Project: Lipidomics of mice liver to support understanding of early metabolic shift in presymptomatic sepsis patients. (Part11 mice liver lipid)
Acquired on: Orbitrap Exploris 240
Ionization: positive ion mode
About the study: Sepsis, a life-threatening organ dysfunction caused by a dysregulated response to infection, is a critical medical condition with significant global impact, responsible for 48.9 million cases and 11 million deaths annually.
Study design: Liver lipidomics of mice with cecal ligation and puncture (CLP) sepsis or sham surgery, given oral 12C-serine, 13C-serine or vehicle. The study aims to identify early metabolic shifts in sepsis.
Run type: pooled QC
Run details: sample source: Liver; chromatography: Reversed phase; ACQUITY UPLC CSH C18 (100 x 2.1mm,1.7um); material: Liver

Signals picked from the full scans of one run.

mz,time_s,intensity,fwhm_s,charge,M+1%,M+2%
852.247,508,9.7e5,22,-,-,-
702.214,508,5.4e5,6,-,-,-
774.544,508,8.0e5,12,1,50,17
704.212,508,3.2e5,12,-,-,-
1044.204,509,5.6e5,9,1,93,99
612.535,510,4.1e5,7,1,36,-
584.504,510,3.4e5,7,1,47,-
596.169,512,2.5e6,8,1,53,38
822.601,512,8.2e5,13,1,57,-
1063.216,512,3.0e5,15,1,100,57
768.590,518,3.1e6,11,1,53,14
976.083,518,5.6e5,9,1,98,-
975.083,518,5.6e5,9,-,-,-
961.101,518,2.9e5,8,-,-,-
766.538,519,3.6e6,13,1,48,-
1010.216,519,2.2e6,9,1,97,92
996.200,519,1.3e6,9,1,97,90
982.185,520,4.3e6,9,1,94,92
834.601,520,2.5e6,11,1,58,-
941.247,520,4.0e5,11,1,43,22
938.248,520,8.6e5,10,1,93,81
728.266,520,5.7e5,14,-,-,-
729.267,520,4.4e5,13,-,-,-
978.081,520,3.3e5,10,-,-,-
788.520,520,2.9e5,14,1,51,-
910.218,521,1.7e6,11,1,85,78
1074.287,521,9.8e5,9,1,100,94
730.267,521,3.4e5,13,1,59,24
889.232,521,2.8e5,8,1,88,80
875.181,522,1.3e6,9,1,82,75
834.219,522,4.1e5,10,1,66,53
704.233,522,3.6e5,12,1,36,-
754.539,522,3.1e5,10,1,61,-
853.233,523,6.3e5,10,1,73,41
880.260,523,5.0e5,13,1,88,81
775.595,525,4.2e5,11,-,-,-
794.567,525,3.4e5,12,1,49,-
761.201,528,5.6e5,9,1,63,38
1148.305,528,4.6e5,11,1,106,-
794.606,529,3.4e6,13,1,50,12
760.200,529,7.0e5,9,-,-,-
706.541,532,5.0e5,9,1,50,-
711.495,533,3.5e5,9,1,52,-
727.471,533,2.9e5,8,1,56,-
1160.232,534,2.3e6,11,1,116,-
746.508,534,4.1e5,9,-,-,-
1131.186,534,3.2e5,11,-,-,-
1132.201,534,2.4e6,9,1,106,101
632.525,534,2.3e6,9,1,46,11
637.481,534,1.6e6,7,1,45,10
653.454,534,1.4e6,7,1,47,18
1146.216,534,8.6e5,7,1,111,96
674.572,534,3.7e5,7,1,48,-
1126.101,534,3.0e5,11,-,-,-
660.556,535,9.8e5,8,1,46,16
1127.099,535,3.7e5,10,1,70,49
1136.198,536,9.6e5,9,1,55,23
656.526,536,4.2e5,9,1,53,-
661.481,536,3.4e5,10,1,57,-
670.241,536,3.1e5,70,-,-,-
1125.101,536,3.9e5,7,-,-,-
677.455,536,3.5e5,14,-,-,-
799.604,537,9.7e5,14,1,40,-
832.582,537,5.6e5,9,-,-,-
835.519,538,7.5e5,11,-,-,-
991.567,538,5.3e5,9,-,-,-
1296.370,538,3.1e5,4,-,-,-
922.572,538,3.0e5,8,-,-,-
853.574,539,7.3e5,7,2,92,-
889.343,539,6.0e5,8,-,-,-
845.590,539,5.9e5,7,2,85,-
820.622,539,3.8e5,10,-,-,-
941.557,539,3.8e5,10,1,63,-
833.586,539,3.8e5,8,-,-,-
482.405,539,3.3e5,20,-,-,-
1054.528,539,3.0e5,10,-,-,-
809.587,539,2.9e5,11,-,-,-
731.606,540,4.1e6,8,1,46,15
744.590,540,2.2e6,10,1,56,13
798.601,540,2.0e6,14,-,-,-
924.572,540,1.1e6,8,1,56,-
990.562,540,9.5e5,9,-,-,-
970.294,540,8.0e5,9,1,66,35
857.082,540,8.0e5,7,1,29,-
803.161,540,7.8e5,8,-,-,-
986.539,540,5.6e5,9,-,-,-
745.550,540,5.1e5,5,-,-,-
208.654,540,4.9e5,9,-,-,-
892.652,540,4.8e5,9,-,-,-
887.568,540,4.4e5,8,-,-,-
954.549,540,4.2e5,8,-,-,-
813.609,540,3.5e5,10,-,-,-
936.529,540,3.5e5,8,1,80,86
903.575,540,3.5e5,8,-,-,-
536.202,540,3.4e5,6,1,41,-
1262.887,540,2.9e5,5,-,-,-
954.280,540,3.7e6,8,1,90,80
918.555,540,1.3e6,10,1,58,31
1018.556,540,8.5e5,8,1,66,-
436.778,540,7.6e5,9,-,-,-
1296.876,540,5.6e5,5,2,90,-
992.561,540,3.3e5,8,-,-,-
907.689,540,3.1e5,7,-,-,-
1006.530,540,2.9e5,5,-,-,-
753.586,540,2.9e5,7,1,47,-
202.078,541,3.3e6,11,1,14,-
1073.235,541,1.4e6,13,-,-,-
909.227,541,1.1e6,8,-,-,-
1075.226,541,7.5e5,13,-,-,-
854.577,541,5.3e5,7,-,-,-
893.658,541,5.1e5,8,-,-,-
955.153,541,4.6e5,10,1,79,-
933.203,541,4.4e5,10,1,59,-
807.571,541,4.0e5,12,-,-,-
890.340,541,3.9e5,7,-,-,-
914.540,541,3.7e5,9,1,67,58
908.688,541,3.2e5,7,-,-,-
1048.508,541,3.2e5,8,-,-,-
714.250,541,2.4e6,9,-,-,-
982.312,541,2.0e6,9,1,98,82
715.251,541,1.8e6,8,-,-,-
886.341,541,1.7e6,8,1,88,66
801.161,541,1.2e6,8,1,82,-
203.086,541,7.0e5,11,-,-,-
948.178,541,5.2e5,8,-,-,-
888.070,541,4.5e5,5,2,62,-
804.160,541,4.1e5,8,-,-,-
931.199,541,4.1e5,10,-,-,-
908.521,541,3.0e5,7,-,-,-
910.221,542,1.4e6,10,-,-,-
716.249,542,1.4e6,8,1,48,26
968.295,542,1.2e6,9,1,80,-
908.239,542,7.6e5,9,-,-,-
437.279,542,6.3e5,7,-,-,-
1075.296,542,5.0e5,9,1,103,95
1074.296,542,4.6e5,9,-,-,-
730.537,542,3.2e5,10,-,-,-
754.538,543,4.4e6,9,1,51,-
911.219,543,1.3e6,9,1,66,-
772.526,543,5.8e5,8,-,-,-
947.180,543,5.3e5,10,-,-,-
954.155,543,5.2e5,11,-,-,-
932.204,543,4.1e5,10,-,-,-
1076.225,543,3.5e5,14,-,-,-
987.542,543,3.3e5,10,-,-,-
776.520,543,2.9e5,8,-,-,-
792.553,543,7.1e5,10,1,59,-
1086.251,543,3.6e5,13,1,91,94
756.550,544,2.5e6,9,1,41,-
768.554,544,2.0e6,12,1,48,16
1072.234,544,1.1e6,15,-,-,-
949.179,544,3.8e5,10,-,-,-
1100.267,545,9.7e5,11,1,99,110
913.219,545,5.2e5,11,1,36,-
863.624,545,2.8e5,9,-,-,-
750.543,546,1.8e6,14,1,52,-
1074.230,547,1.0e6,14,-,-,-
938.242,547,3.2e5,12,-,-,-
654.211,547,2.9e5,9,1,60,-
632.525,550,1.1e6,10,1,41,15
770.605,550,5.2e5,15,1,47,-
490.426,550,3.0e5,9,1,39,-
637.481,551,8.2e5,9,1,48,-
660.557,551,4.7e5,9,1,43,-
653.454,551,5.9e5,9,1,48,17
951.249,551,4.2e5,9,1,90,45
922.218,552,6.6e5,8,1,81,66
594.244,553,2.2e6,9,1,54,34
950.248,553,5.2e5,9,-,-,-
1194.817,556,3.5e5,9,1,79,40
953.305,557,3.1e5,17,-,-,-
1215.748,557,2.9e5,8,1,81,38
792.554,558,6.6e5,11,-,-,-
820.204,558,5.4e5,10,1,82,58
760.239,559,2.2e6,11,-,-,-
793.556,560,4.3e5,13,-,-,-
761.239,561,1.6e6,12,1,71,-
890.280,561,3.8e5,7,-,-,-
832.581,561,3.5e5,6,-,-,-
834.219,562,2.8e6,10,-,-,-
710.573,562,1.5e6,12,-,-,-
919.556,562,5.0e5,8,-,-,-
724.587,562,4.7e5,15,-,-,-
703.469,563,2.7e6,13,-,-,-
835.221,563,2.7e6,9,1,79,-
700.527,563,4.2e5,7,-,-,-
687.496,563,3.0e6,13,1,48,-
845.540,563,8.8e5,13,-,-,-
785.580,563,8.3e5,10,-,-,-
813.550,563,6.3e5,9,1,78,-
765.598,563,4.9e5,10,-,-,-
896.498,563,3.1e5,6,-,-,-
931.497,563,2.9e5,9,-,-,-
916.548,564,1.4e6,10,1,56,-
772.075,564,1.3e6,8,1,33,-
912.527,564,9.9e5,11,-,-,-
1109.167,564,7.6e5,10,-,-,-
763.236,564,6.4e5,14,-,-,-
790.553,564,4.2e5,4,-,-,-
1159.348,564,4.1e5,8,2,158,-
862.516,564,3.6e5,16,-,-,-
823.537,564,3.3e5,6,-,-,-
842.528,564,3.2e5,7,-,-,-
932.517,564,2.9e5,6,-,-,-
798.599,565,1.8e6,10,-,-,-
1447.073,565,8.5e5,7,1,95,47
399.770,565,8.3e5,9,2,60,-
840.528,565,6.5e5,13,-,-,-
867.541,565,5.7e5,13,-,-,-
834.510,565,5.1e5,10,-,-,-
1201.332,565,4.8e5,5,-,-,-
1150.304,565,3.9e5,5,-,-,-
828.552,565,3.3e5,11,-,-,-
227.447,565,2.8e5,9,-,-,-
1104.170,565,3.5e6,11,1,110,-
704.474,565,1.5e6,13,-,-,-
837.217,565,1.0e6,9,1,51,-
814.053,565,8.0e5,9,2,61,-
1185.349,565,7.6e5,7,2,131,-
986.235,565,7.3e5,9,-,-,-
1151.364,565,5.1e5,6,2,174,-
689.502,565,5.0e5,13,-,-,-
1162.860,565,4.9e5,7,2,76,-
1077.287,565,4.5e5,7,-,-,-
846.542,565,4.3e5,9,-,-,-
227.451,565,4.2e5,11,-,-,-
228.105,565,3.4e5,5,-,-,-
822.049,565,3.1e5,6,-,-,-
761.515,566,1.5e6,9,-,-,-
711.576,566,1.0e6,11,-,-,-
918.550,566,3.7e5,12,-,-,-
866.526,566,3.3e5,6,-,-,-
783.067,567,1.5e6,9,-,-,-
853.251,567,6.9e5,22,-,-,-
880.533,567,5.2e5,10,-,-,-
913.528,567,4.8e5,13,-,-,-
1201.826,567,3.9e5,4,2,88,-
783.638,567,3.7e5,12,-,-,-
822.596,567,3.7e5,7,-,-,-
863.510,567,3.5e5,9,-,-,-
841.528,567,3.3e5,11,-,-,-
803.254,567,3.2e5,3,-,-,-
891.211,567,2.8e6,13,-,-,-
850.555,567,1.8e6,11,1,54,-
761.679,567,1.6e6,11,-,-,-
730.539,567,1.6e6,10,1,45,-
779.560,567,1.5e6,8,2,107,-
203.086,567,1.4e6,12,-,-,-
771.576,567,1.2e6,8,1,71,-
944.539,567,1.1e6,11,1,51,-
705.474,567,6.2e5,12,-,-,-
1074.287,567,5.9e5,11,1,96,-
503.107,567,5.1e5,6,-,-,-
987.234,567,4.7e5,9,-,-,-
758.222,567,4.2e5,9,-,-,-
204.573,567,4.1e5,8,-,-,-
757.621,567,3.9e5,7,-,-,-
763.548,567,3.3e5,11,-,-,-
864.266,568,2.2e6,10,1,76,83
844.536,568,1.8e6,14,-,-,-
799.603,568,9.6e5,8,-,-,-
984.238,568,7.4e5,13,1,90,-
909.232,568,7.3e5,10,-,-,-
702.213,568,7.0e5,96,-,-,-
839.210,568,6.8e5,12,-,-,-
911.220,568,5.1e5,11,-,-,-
834.294,568,3.9e5,7,-,-,-
833.295,568,3.9e5,9,-,-,-
860.328,569,2.5e6,9,1,67,59
893.213,569,2.4e6,12,-,-,-
957.279,569,2.2e6,11,-,-,-
355.070,569,7.7e5,6,-,-,-
833.673,569,7.5e5,11,1,65,-
359.028,569,7.4e5,9,1,28,-
820.585,569,7.3e5,12,-,-,-
818.639,569,7.2e5,11,1,58,-
908.241,569,4.7e5,14,-,-,-
285.010,569,4.5e5,3,-,-,-
225.043,569,3.9e5,7,-,-,-
892.214,569,2.5e6,11,-,-,-
741.194,569,2.4e6,9,1,73,65
819.178,569,1.8e6,9,1,74,34
299.062,569,1.1e6,9,-,-,-
845.292,569,1.0e6,8,-,-,-
970.294,569,1.0e6,11,1,81,42
959.277,569,7.9e5,9,-,-,-
445.120,569,5.6e5,10,-,-,-
921.203,569,4.8e5,8,-,-,-
881.538,569,4.6e5,10,-,-,-
847.544,569,4.3e5,8,-,-,-
204.823,569,3.6e5,7,-,-,-
860.513,569,3.6e5,13,1,76,-
281.051,569,3.3e5,8,-,-,-
415.037,569,3.2e5,7,-,-,-
874.343,570,3.6e6,9,1,80,60
982.311,570,3.6e6,10,1,83,70
801.161,570,2.2e6,11,-,-,-
802.162,570,2.0e6,11,1,74,39
819.198,570,1.1e6,9,-,-,-
840.210,570,7.7e5,7,1,80,58
203.081,570,7.5e5,11,-,-,-
950.179,570,5.5e5,5,-,-,-
268.978,570,4.4e5,8,-,-,-
615.181,570,4.2e5,7,-,-,-
953.251,570,4.2e5,7,-,-,-
429.089,570,3.4e5,9,-,-,-
947.180,570,1.1e6,8,1,80,74
916.117,570,1.0e6,8,1,89,-
859.305,570,5.6e5,11,-,-,-
912.226,570,4.4e5,6,-,-,-
372.102,570,3.1e5,14,-,-,-
956.280,571,3.9e6,11,-,-,-
850.308,571,1.8e6,9,1,44,22
968.295,571,1.5e6,9,1,80,-
958.277,571,1.2e6,10,-,-,-
933.203,571,1.2e6,8,1,44,-
932.203,571,1.1e6,9,-,-,-
931.198,571,8.8e5,12,-,-,-
832.293,571,4.4e5,7,-,-,-
901.184,571,3.0e5,7,-,-,-
915.117,572,9.9e5,9,-,-,-
938.304,572,8.4e5,8,-,-,-
910.225,572,6.2e5,16,-,-,-
876.182,572,3.5e5,8,-,-,-
1044.202,573,2.4e6,12,-,-,-
1046.204,573,2.0e6,13,-,-,-
614.181,573,1.5e6,8,-,-,-
936.234,573,1.5e6,8,1,87,80
986.309,573,8.0e5,9,1,54,-
1056.330,573,4.9e5,9,1,92,76
729.123,573,3.2e5,8,-,-,-
966.231,573,3.0e5,5,-,-,-
1001.270,573,2.1e6,10,1,91,70
936.305,573,1.1e6,8,-,-,-
1005.263,573,3.7e5,7,-,-,-
877.174,573,3.4e5,4,-,-,-
570.456,573,3.2e5,6,-,-,-
1086.244,573,3.2e5,5,-,-,-
937.305,574,1.1e6,8,-,-,-
875.183,574,4.4e5,6,-,-,-
940.229,574,2.8e5,7,-,-,-
1045.204,574,2.2e6,14,-,-,-
1028.172,574,9.4e5,18,1,101,97
1028.297,574,5.1e5,8,-,-,-
939.304,574,4.4e5,8,1,54,-
1030.301,574,3.9e5,5,-,-,-
214.918,574,3.1e5,10,-,-,-
1000.268,575,2.2e6,10,-,-,-
612.611,575,8.3e5,7,-,-,-
1004.256,575,7.4e5,16,-,-,-
1072.231,575,4.1e5,7,1,105,83
770.560,575,2.9e5,5,-,-,-
1057.201,575,2.9e5,3,-,-,-
1101.265,576,5.8e5,8,1,105,-
258.097,576,2.9e5,6,-,-,-
576.475,576,1.9e6,7,1,49,14
1098.012,576,1.1e6,5,1,70,33
597.593,576,4.3e5,5,-,-,-
807.572,577,5.5e5,14,-,-,-
304.300,577,3.5e5,5,-,-,-
611.608,578,1.8e6,10,-,-,-
632.524,578,3.9e5,7,-,-,-
1370.094,578,1.4e6,5,1,85,42
768.554,578,1.3e6,10,1,49,-
901.575,578,8.1e5,10,-,-,-
895.558,578,7.0e5,14,-,-,-
790.559,578,4.3e5,8,-,-,-
1049.198,578,4.3e5,8,-,-,-
806.570,579,6.9e5,15,-,-,-
1235.374,579,5.9e5,5,-,-,-
994.557,579,5.8e5,13,-,-,-
830.581,579,3.5e5,3,-,-,-
850.563,580,2.1e6,10,-,-,-
820.549,580,9.5e5,7,-,-,-
1226.883,580,9.1e5,7,-,-,-
424.778,580,9.0e5,10,-,-,-
815.537,580,1.9e6,10,-,-,-
811.683,580,1.7e6,10,-,-,-
1162.234,580,1.1e6,10,-,-,-
1260.877,580,9.7e5,7,-,-,-
822.595,580,9.4e5,8,-,-,-
812.706,580,7.6e5,10,-,-,-
1228.851,580,5.9e5,5,-,-,-
1135.196,580,5.6e5,16,1,66,-
1005.247,580,5.5e5,4,-,-,-
227.447,580,3.7e5,10,-,-,-
884.691,580,3.6e5,14,-,-,-
762.551,580,3.3e5,4,-,-,-
1160.232,581,9.4e5,12,-,-,-
1133.204,581,8.6e5,12,-,-,-
202.647,581,6.2e5,9,-,-,-
794.605,581,5.4e5,10,-,-,-
770.605,581,5.3e5,11,-,-,-
980.336,581,3.1e5,7,-,-,-
821.593,582,1.3e6,8,2,111,-
829.576,582,9.0e5,8,2,113,-
425.279,582,5.4e5,8,-,-,-
202.904,582,5.2e5,10,-,-,-
892.543,582,3.9e5,15,-,-,-
202.775,582,3.3e5,5,-,-,-
